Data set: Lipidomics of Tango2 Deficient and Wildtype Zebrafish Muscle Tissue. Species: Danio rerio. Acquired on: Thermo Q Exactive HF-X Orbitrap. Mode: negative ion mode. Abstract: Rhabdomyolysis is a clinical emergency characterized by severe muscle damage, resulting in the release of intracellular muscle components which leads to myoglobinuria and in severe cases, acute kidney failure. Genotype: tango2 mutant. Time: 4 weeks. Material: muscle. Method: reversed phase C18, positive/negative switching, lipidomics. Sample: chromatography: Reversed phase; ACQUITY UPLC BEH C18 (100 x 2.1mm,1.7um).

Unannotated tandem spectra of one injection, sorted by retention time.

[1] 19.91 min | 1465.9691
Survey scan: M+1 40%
strong (>30%): 219.1203 219.0960 1003.6980 506.9599 154.9468 127.1410 184.9834

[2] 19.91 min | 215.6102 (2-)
strong (>30%): 125.8725
medium (5-30%): 157.8625 126.8803
weak (<5%): 170.8707 122.8933

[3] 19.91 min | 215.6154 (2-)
strong (>30%): 125.8725
medium (5-30%): 157.8625 126.8802
weak (<5%): 170.8705 122.8934 194.9871

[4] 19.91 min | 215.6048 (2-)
strong (>30%): 125.8724
medium (5-30%): 157.8626 126.8802
weak (<5%): 170.8707 122.8929 219.0958

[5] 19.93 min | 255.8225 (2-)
strong (>30%): 219.8455
weak (<5%): 217.8501

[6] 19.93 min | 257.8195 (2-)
strong (>30%): 221.8424 219.8454
weak (<5%): 257.8197

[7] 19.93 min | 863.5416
strong (>30%): 213.0140 435.0239 820.7715 424.9193 180.7976 93.9257

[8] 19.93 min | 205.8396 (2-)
strong (>30%): 125.8725 160.8416
medium (5-30%): 161.8495 157.8626
weak (<5%): 215.9582 205.8402 162.9824 123.8774

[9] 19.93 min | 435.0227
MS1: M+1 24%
strong (>30%): 435.0233
medium (5-30%): 215.9498
weak (<5%): 415.0190 347.0136 327.0059 367.0199

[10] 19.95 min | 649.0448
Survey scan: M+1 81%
strong (>30%): 649.0457
medium (5-30%): 435.0229
weak (<5%): 213.0154 60.9327 301.7081 629.0394 60.9291 387.0277 347.0149 580.0494 367.0208 615.7861 120.9238 240.2088

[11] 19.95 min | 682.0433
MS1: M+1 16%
strong (>30%): 453.0326 682.0435 213.0144
medium (5-30%): 143.0107 650.0499 60.9302 239.0113 229.0090
weak (<5%): 92.9948 387.0213 175.9446 60.9333 114.9032 288.9655

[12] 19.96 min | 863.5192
strong (>30%): 213.0147 301.7055 60.9329 702.7649 367.0207 60.9298
medium (5-30%): 702.6489 601.1250 285.3109 470.4428
